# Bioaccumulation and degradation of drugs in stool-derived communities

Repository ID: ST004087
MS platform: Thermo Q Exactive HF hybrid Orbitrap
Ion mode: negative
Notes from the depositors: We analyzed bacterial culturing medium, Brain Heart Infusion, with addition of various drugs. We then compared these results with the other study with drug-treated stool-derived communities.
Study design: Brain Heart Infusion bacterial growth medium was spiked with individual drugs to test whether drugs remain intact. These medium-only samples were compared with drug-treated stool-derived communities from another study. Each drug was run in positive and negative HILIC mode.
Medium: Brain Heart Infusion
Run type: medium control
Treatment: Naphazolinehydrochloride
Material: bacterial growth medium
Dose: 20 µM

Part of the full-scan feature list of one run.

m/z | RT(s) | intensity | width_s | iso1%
298.997 | 105 | 5.6e5 | 5 | -
300.157 | 105 | 3.9e5 | 4 | -
474.094 | 105 | 3.9e5 | 3 | -
364.067 | 105 | 3.6e5 | 3 | -
421.134 | 105 | 3.3e5 | 2 | -
475.159 | 105 | 2.5e5 | 4 | -
299.125 | 105 | 2.1e5 | 5 | -
244.130 | 105 | 2.0e5 | 7 | -
617.229 | 105 | 1.8e5 | 7 | -
252.088 | 105 | 1.7e5 | 14 | -
465.072 | 105 | 1.6e5 | 3 | -
220.065 | 105 | 1.5e5 | 5 | -
403.130 | 105 | 1.4e5 | 3 | -
78.274 | 105 | 1.4e5 | 5 | -
116.544 | 105 | 1.4e5 | 3 | -
495.131 | 105 | 1.4e5 | 3 | -
72.992 | 105 | 1.3e5 | 3 | -
425.241 | 106 | 1.2e6 | 9 | -
321.109 | 106 | 1.0e6 | 2 | -
148.043 | 106 | 8.5e5 | 5 | -
61.987 | 106 | 7.7e5 | 2 | -
526.227 | 106 | 3.1e5 | 3 | -
267.060 | 106 | 3.0e5 | 4 | -
263.104 | 106 | 2.4e5 | 4 | -
201.034 | 106 | 2.3e5 | 5 | -
412.020 | 106 | 2.3e5 | 6 | -
349.075 | 106 | 1.9e5 | 7 | -
310.997 | 106 | 1.8e5 | 4 | -
128.959 | 106 | 1.8e5 | 8 | -
247.039 | 106 | 1.7e5 | 3 | -
187.018 | 106 | 1.7e5 | 5 | -
192.033 | 106 | 1.5e5 | 5 | -
267.010 | 106 | 1.4e5 | 6 | -
385.173 | 106 | 1.4e5 | 3 | -
595.285 | 106 | 1.4e5 | 4 | -
291.099 | 106 | 8.9e5 | 3 | -
411.225 | 106 | 5.3e5 | 6 | 20
358.145 | 106 | 3.6e5 | 6 | -
165.019 | 106 | 2.7e5 | 16 | -
305.043 | 106 | 2.3e5 | 4 | -
202.018 | 106 | 2.2e5 | 3 | -
282.091 | 106 | 1.8e5 | 5 | -
174.023 | 106 | 1.8e5 | 5 | -
100.003 | 106 | 1.7e5 | 12 | -
114.055 | 106 | 1.6e5 | 11 | -
213.078 | 106 | 1.6e5 | 3 | -
175.024 | 106 | 1.5e5 | 4 | -
373.123 | 106 | 1.5e5 | 3 | -
542.201 | 106 | 1.5e5 | 3 | -
141.019 | 106 | 3.4e5 | 4 | -
190.072 | 106 | 2.2e5 | 3 | -
502.252 | 106 | 2.0e5 | 3 | -
514.252 | 106 | 1.9e5 | 2 | -
132.029 | 106 | 1.6e5 | 10 | -
94.994 | 107 | 5.7e5 | 26 | -
362.092 | 107 | 3.8e5 | 6 | -
428.143 | 107 | 1.3e5 | 5 | -
348.178 | 107 | 6.4e5 | 3 | 20
290.115 | 107 | 5.8e5 | 3 | 17
360.178 | 107 | 3.7e5 | 3 | -
336.120 | 107 | 2.5e5 | 3 | -
425.143 | 107 | 1.7e5 | 5 | -
362.193 | 108 | 2.1e5 | 3 | -
333.094 | 108 | 1.5e5 | 3 | -
113.035 | 108 | 1.5e6 | 2 | -
75.008 | 108 | 8.6e5 | 2 | -
328.188 | 108 | 8.4e5 | 7 | 18
356.121 | 108 | 4.9e5 | 7 | 14
162.042 | 108 | 4.6e5 | 3 | -
114.019 | 108 | 1.8e5 | 5 | -
188.933 | 108 | 1.3e5 | 15 | -
146.938 | 109 | 1.1e6 | 29 | -
165.078 | 109 | 6.4e5 | 3 | 8
250.057 | 109 | 2.8e5 | 5 | -
204.051 | 109 | 2.6e5 | 3 | -
294.028 | 109 | 2.4e5 | 3 | -
102.948 | 109 | 2.1e5 | 7 | -
338.110 | 109 | 1.8e5 | 3 | -
211.083 | 109 | 1.6e5 | 3 | -
404.183 | 109 | 1.6e5 | 3 | -
186.113 | 109 | 1.0e6 | 5 | 14
350.143 | 109 | 2.3e5 | 3 | -
184.074 | 109 | 2.1e5 | 3 | -
282.156 | 109 | 1.6e5 | 3 | -
330.078 | 109 | 1.4e5 | 3 | -
342.106 | 109 | 1.2e6 | 4 | 14
262.091 | 109 | 1.5e5 | 4 | -
143.045 | 110 | 1.1e6 | 4 | 6
241.083 | 110 | 5.5e5 | 4 | 13
224.114 | 110 | 3.6e5 | 3 | -
309.101 | 110 | 2.8e5 | 3 | -
169.061 | 110 | 2.0e5 | 3 | -
212.104 | 110 | 1.6e5 | 4 | -
245.078 | 110 | 5.2e5 | 4 | 11
319.078 | 110 | 3.3e5 | 4 | -
133.079 | 110 | 1.5e5 | 2 | -
184.061 | 111 | 7.8e5 | 4 | 8
133.022 | 111 | 1.9e5 | 4 | -
313.114 | 111 | 3.8e5 | 3 | -
298.055 | 111 | 1.8e5 | 2 | -
197.056 | 111 | 1.7e5 | 5 | -
745.358 | 112 | 8.4e5 | 4 | 45
99.044 | 112 | 5.0e5 | 5 | -
215.049 | 112 | 3.6e5 | 3 | -
261.088 | 112 | 2.7e5 | 4 | -
323.098 | 112 | 2.2e5 | 3 | -
426.245 | 112 | 2.1e5 | 9 | -
174.933 | 112 | 1.8e5 | 4 | -
154.062 | 112 | 1.7e5 | 3 | -
173.104 | 112 | 1.4e5 | 12 | -
341.109 | 112 | 1.3e5 | 3 | -
101.024 | 112 | 7.8e5 | 12 | -
119.034 | 112 | 7.6e5 | 15 | -
275.039 | 112 | 4.9e5 | 3 | -
245.114 | 112 | 2.4e5 | 4 | -
485.262 | 112 | 2.0e5 | 3 | -
467.252 | 112 | 1.4e5 | 3 | -
200.056 | 112 | 3.2e5 | 4 | -
161.007 | 112 | 2.7e5 | 4 | -
209.104 | 112 | 2.2e5 | 3 | -
161.081 | 112 | 1.9e5 | 8 | -
600.250 | 113 | 1.5e6 | 8 | 37
124.040 | 113 | 3.0e5 | 30 | -
161.083 | 113 | 2.3e5 | 5 | -
474.210 | 113 | 1.3e5 | 3 | -
191.001 | 113 | 1.1e6 | 4 | 7
375.152 | 113 | 2.9e5 | 4 | -
437.157 | 113 | 1.9e5 | 3 | -
376.224 | 113 | 1.5e5 | 3 | -
390.160 | 113 | 1.5e5 | 5 | -
455.167 | 113 | 1.5e5 | 5 | -
356.256 | 114 | 1.1e6 | 4 | 21
231.044 | 114 | 8.5e5 | 11 | -
164.057 | 114 | 6.5e5 | 3 | -
389.097 | 114 | 4.6e5 | 4 | 21
519.210 | 114 | 3.7e5 | 3 | -
366.131 | 114 | 1.5e5 | 3 | -
124.062 | 114 | 7.9e5 | 3 | -
588.269 | 114 | 4.8e5 | 3 | 45
551.215 | 114 | 4.5e5 | 3 | 32
209.049 | 114 | 3.9e5 | 3 | -
348.133 | 114 | 3.8e5 | 4 | -
338.100 | 114 | 2.2e5 | 3 | -
419.113 | 114 | 1.6e5 | 3 | -
459.156 | 114 | 1.3e5 | 6 | -
336.120 | 114 | 1.1e6 | 3 | 17
389.157 | 114 | 8.4e5 | 6 | -
426.150 | 114 | 5.1e5 | 4 | -
518.226 | 114 | 4.4e5 | 3 | 24
265.066 | 114 | 2.5e5 | 7 | -
313.079 | 114 | 1.5e5 | 3 | -
89.024 | 115 | 1.4e6 | 5 | -
427.137 | 115 | 8.0e5 | 3 | 19
175.024 | 115 | 5.3e5 | 8 | -
271.145 | 115 | 4.8e5 | 3 | -
584.367 | 115 | 2.5e5 | 3 | 36
370.198 | 115 | 2.2e5 | 4 | -
514.198 | 115 | 2.0e5 | 3 | -
590.226 | 115 | 1.6e5 | 4 | -
265.019 | 115 | 1.2e6 | 3 | -
361.162 | 115 | 9.0e5 | 5 | -
152.023 | 115 | 7.3e5 | 3 | -
132.056 | 115 | 5.5e5 | 3 | -
303.060 | 115 | 3.6e5 | 2 | -
505.267 | 115 | 2.0e5 | 3 | 39
228.069 | 115 | 1.9e5 | 5 | -
226.145 | 115 | 1.9e5 | 4 | -
135.970 | 115 | 1.8e5 | 10 | -
351.093 | 115 | 1.8e5 | 4 | -
402.152 | 115 | 1.5e5 | 5 | -
248.080 | 115 | 1.5e5 | 5 | -
401.119 | 115 | 1.4e5 | 3 | -
201.034 | 116 | 1.5e6 | 4 | 8
157.036 | 116 | 7.2e5 | 3 | -
172.097 | 116 | 6.1e5 | 4 | -
353.068 | 116 | 4.9e5 | 2 | -
441.199 | 116 | 4.1e5 | 3 | 19
108.019 | 116 | 3.2e5 | 2 | -
296.957 | 116 | 3.0e5 | 3 | -
82.953 | 116 | 2.9e5 | 4 | -
285.084 | 116 | 2.7e5 | 3 | -
325.081 | 116 | 2.6e5 | 5 | -
477.197 | 116 | 2.0e5 | 4 | -
566.284 | 116 | 1.9e5 | 5 | -
214.022 | 116 | 1.8e5 | 3 | -
479.062 | 116 | 1.4e5 | 2 | -
191.019 | 116 | 1.3e6 | 17 | -
263.081 | 116 | 1.1e6 | 5 | 18
228.101 | 116 | 6.9e5 | 4 | -
429.145 | 116 | 6.0e5 | 3 | 20
404.183 | 116 | 2.7e5 | 3 | -
113.803 | 116 | 2.6e5 | 3 | -
477.247 | 116 | 2.5e5 | 2 | -
552.199 | 116 | 2.2e5 | 3 | -
363.168 | 116 | 2.0e5 | 3 | -
385.148 | 116 | 2.0e5 | 3 | -
303.120 | 116 | 1.9e5 | 4 | -
204.070 | 116 | 1.9e5 | 3 | -
113.806 | 116 | 1.9e5 | 4 | -
498.290 | 116 | 1.5e5 | 3 | -
271.111 | 116 | 1.5e5 | 4 | -
352.151 | 116 | 1.5e5 | 6 | -
273.109 | 116 | 1.5e5 | 4 | -
323.106 | 116 | 1.4e5 | 4 | -
152.986 | 117 | 1.3e6 | 4 | -
188.092 | 117 | 8.7e5 | 7 | 9
61.987 | 117 | 6.2e5 | 8 | -
472.194 | 117 | 5.6e5 | 4 | 28
429.199 | 117 | 5.2e5 | 3 | -
425.205 | 117 | 4.8e5 | 3 | -
229.119 | 117 | 4.8e5 | 10 | -
466.148 | 117 | 4.2e5 | 3 | 21
373.034 | 117 | 3.9e5 | 7 | -
327.029 | 117 | 3.5e5 | 4 | -
311.065 | 117 | 2.4e5 | 6 | -
180.033 | 117 | 2.3e5 | 2 | -
416.204 | 117 | 2.0e5 | 4 | -
521.226 | 117 | 1.9e5 | 4 | -
281.025 | 117 | 1.8e5 | 7 | -
362.165 | 117 | 1.6e5 | 4 | -
571.290 | 117 | 1.5e5 | 2 | -
186.077 | 117 | 1.4e5 | 18 | -
328.115 | 117 | 1.4e5 | 5 | -
381.019 | 117 | 1.3e5 | 9 | -
200.092 | 117 | 6.0e5 | 8 | -
293.115 | 117 | 5.7e5 | 3 | -
629.237 | 117 | 4.3e5 | 2 | 44
390.240 | 117 | 2.7e5 | 2 | -
572.273 | 117 | 2.1e5 | 2 | -
194.012 | 117 | 1.7e5 | 6 | -
262.120 | 117 | 1.4e5 | 5 | -
473.278 | 117 | 1.4e5 | 4 | -
154.980 | 117 | 4.8e5 | 5 | -
386.157 | 117 | 3.8e5 | 5 | -
211.028 | 117 | 3.5e5 | 22 | -
315.081 | 117 | 2.7e5 | 4 | -
602.321 | 117 | 2.3e5 | 4 | 39
494.178 | 117 | 2.2e5 | 3 | -
167.001 | 117 | 2.2e5 | 14 | -
295.091 | 117 | 2.2e5 | 7 | -
430.183 | 117 | 1.7e5 | 5 | -
350.091 | 117 | 1.5e5 | 2 | -
263.058 | 117 | 1.5e5 | 10 | -
385.125 | 117 | 1.4e5 | 6 | -
226.083 | 117 | 1.4e5 | 2 | -
201.088 | 118 | 1.4e6 | 5 | 9
131.034 | 118 | 2.9e5 | 12 | -
252.948 | 118 | 2.7e5 | 7 | -
323.092 | 118 | 2.6e5 | 3 | -
173.071 | 118 | 2.0e5 | 2 | -
181.098 | 118 | 1.5e5 | 3 | -
290.071 | 118 | 3.2e5 | 3 | -
311.140 | 118 | 3.0e5 | 3 | -
182.068 | 119 | 1.5e5 | 3 | -
255.072 | 119 | 1.3e6 | 3 | 9
94.980 | 119 | 1.2e6 | 2 | -
225.061 | 119 | 1.1e6 | 7 | 9
313.114 | 119 | 7.0e5 | 6 | -
477.247 | 119 | 5.4e5 | 2 | -
113.024 | 119 | 5.1e5 | 7 | -
174.040 | 119 | 4.2e5 | 14 | -
570.351 | 119 | 3.7e5 | 4 | -
378.217 | 119 | 2.7e5 | 4 | -
113.007 | 119 | 2.6e5 | 8 | -
185.056 | 119 | 2.5e5 | 6 | -
143.034 | 119 | 2.1e5 | 7 | -
405.236 | 119 | 1.8e5 | 3 | -
381.152 | 119 | 1.7e5 | 3 | -
158.045 | 120 | 1.3e6 | 4 | 7
338.110 | 120 | 8.3e5 | 3 | 16
202.072 | 120 | 5.8e5 | 16 | 12
456.234 | 120 | 4.0e5 | 3 | -
285.113 | 120 | 3.9e5 | 3 | -
219.077 | 120 | 3.6e5 | 3 | -
325.152 | 120 | 2.8e5 | 3 | -
522.304 | 120 | 2.8e5 | 3 | -
114.055 | 120 | 2.8e5 | 6 | -
363.129 | 120 | 2.7e5 | 3 | -
250.133 | 120 | 2.7e5 | 2 | -
439.293 | 120 | 2.4e5 | 5 | 31
198.077 | 120 | 2.4e5 | 3 | -
393.098 | 120 | 2.1e5 | 4 | -
123.056 | 120 | 2.0e5 | 3 | -
404.171 | 120 | 1.9e5 | 3 | -
169.098 | 120 | 1.9e5 | 3 | -
296.100 | 120 | 1.9e5 | 3 | -
62.284 | 120 | 1.9e5 | 3 | -
163.061 | 120 | 1.9e5 | 5 | -
62.283 | 120 | 1.9e5 | 3 | -
271.130 | 120 | 1.6e5 | 6 | -
181.017 | 120 | 1.6e5 | 6 | -
187.018 | 120 | 1.6e5 | 5 | -
312.132 | 120 | 1.6e5 | 2 | -
431.192 | 120 | 1.6e5 | 4 | -
98.035 | 120 | 1.5e5 | 2 | -
722.374 | 120 | 1.4e5 | 3 | -
349.061 | 120 | 1.4e5 | 3 | -
247.073 | 120 | 1.3e5 | 6 | -
184.072 | 120 | 8.4e5 | 3 | 10
242.052 | 120 | 4.5e5 | 8 | -
368.194 | 120 | 3.9e5 | 3 | 20
414.200 | 120 | 3.6e5 | 3 | -
71.013 | 120 | 3.3e5 | 6 | -
271.145 | 120 | 1.7e5 | 2 | -
468.247 | 120 | 1.6e5 | 6 | -
241.083 | 120 | 1.1e6 | 3 | 10
367.105 | 120 | 4.9e5 | 6 | 15
298.130 | 120 | 4.8e5 | 3 | 20
213.034 | 120 | 3.5e5 | 4 | -
493.315 | 120 | 2.9e5 | 4 | 31
388.209 | 120 | 2.8e5 | 4 | -
275.045 | 120 | 2.7e5 | 2 | -
530.239 | 120 | 2.5e5 | 3 | 25
411.108 | 120 | 2.5e5 | 3 | -
275.071 | 120 | 2.2e5 | 4 | -
149.045 | 120 | 1.9e5 | 7 | -
399.225 | 120 | 1.8e5 | 3 | -
590.251 | 120 | 1.7e5 | 2 | -
366.109 | 120 | 1.6e5 | 4 | -
189.040 | 120 | 1.5e5 | 4 | -
557.258 | 120 | 1.3e5 | 3 | -
258.052 | 121 | 1.5e5 | 3 | -
306.157 | 121 | 8.7e5 | 3 | 13
625.303 | 121 | 5.3e5 | 2 | 27
198.088 | 121 | 2.5e5 | 3 | -
61.987 | 122 | 5.3e5 | 3 | -
372.157 | 122 | 3.5e5 | 4 | 21
471.283 | 122 | 3.4e5 | 4 | -
343.096 | 122 | 3.2e5 | 3 | -
299.034 | 122 | 3.0e5 | 3 | -
397.209 | 122 | 2.6e5 | 12 | -
690.384 | 122 | 2.5e5 | 3 | -
311.159 | 122 | 2.5e5 | 3 | -
248.023 | 122 | 2.2e5 | 6 | -
157.014 | 122 | 1.9e5 | 11 | -
150.055 | 122 | 1.6e5 | 2 | -
402.225 | 122 | 1.6e5 | 3 | -
214.083 | 122 | 1.5e6 | 3 | -
357.165 | 122 | 1.5e6 | 3 | 19
340.224 | 122 | 1.3e6 | 9 | 18
279.148 | 122 | 4.2e5 | 3 | 11
60.793 | 122 | 3.9e5 | 3 | -
582.315 | 122 | 3.9e5 | 2 | 43
60.792 | 122 | 3.4e5 | 3 | -
244.169 | 122 | 3.2e5 | 2 | -
458.263 | 122 | 2.9e5 | 2 | -
306.167 | 122 | 2.3e5 | 3 | -
199.181 | 122 | 1.8e5 | 3 | -
195.114 | 122 | 1.8e5 | 3 | -
406.235 | 122 | 1.7e5 | 6 | -
78.779 | 122 | 1.6e5 | 6 | -
78.781 | 122 | 1.5e5 | 6 | -
289.177 | 122 | 1.4e5 | 1 | -
887.469 | 123 | 9.8e5 | 3 | 46
316.167 | 123 | 8.0e5 | 3 | 22
354.141 | 123 | 2.5e5 | 4 | -
450.236 | 123 | 1.8e5 | 4 | -
538.362 | 123 | 1.6e5 | 3 | -
289.104 | 123 | 1.3e5 | 3 | -
376.224 | 123 | 7.4e5 | 3 | 29
346.141 | 123 | 4.5e5 | 3 | 16
247.039 | 123 | 4.4e5 | 3 | -
399.262 | 123 | 2.7e5 | 3 | 24
329.126 | 123 | 4.0e5 | 2 | 21
496.315 | 123 | 2.3e5 | 3 | -
230.103 | 124 | 1.4e6 | 4 | 11
192.077 | 124 | 7.4e5 | 3 | -
266.115 | 124 | 5.6e5 | 3 | 17
235.120 | 124 | 5.2e5 | 2 | -
390.167 | 124 | 2.8e5 | 3 | -
344.097 | 124 | 2.2e5 | 3 | -
226.862 | 124 | 1.1e6 | 3 | -
144.909 | 124 | 6.2e5 | 3 | -
216.930 | 124 | 3.4e5 | 6 | -
212.093 | 124 | 2.4e5 | 4 | -
246.848 | 124 | 2.0e5 | 3 | -
225.865 | 124 | 1.7e5 | 3 | -
306.157 | 125 | 3.5e5 | 3 | -
523.124 | 125 | 2.6e5 | 3 | -
352.163 | 125 | 2.4e5 | 3 | -
439.139 | 125 | 2.4e5 | 4 | -
268.032 | 125 | 2.2e5 | 4 | -
125.024 | 125 | 1.8e5 | 3 | -
267.092 | 125 | 1.0e6 | 2 | 14
467.080 | 125 | 9.0e5 | 2 | 22
634.326 | 125 | 8.9e5 | 4 | 33
231.932 | 125 | 7.7e5 | 22 | -
165.076 | 125 | 6.8e5 | 3 | -
412.209 | 125 | 5.0e5 | 3 | 15
240.099 | 125 | 4.5e5 | 3 | -
295.053 | 125 | 4.3e5 | 3 | -
421.137 | 125 | 3.1e5 | 2 | 20
211.082 | 125 | 3.1e5 | 3 | -
80.964 | 125 | 2.6e5 | 3 | -
358.083 | 125 | 2.0e5 | 3 | -
332.114 | 125 | 2.0e5 | 2 | -
313.098 | 125 | 1.8e5 | 2 | -
434.159 | 125 | 1.4e5 | 4 | -
279.070 | 125 | 1.4e5 | 3 | -
201.053 | 125 | 1.3e5 | 3 | -
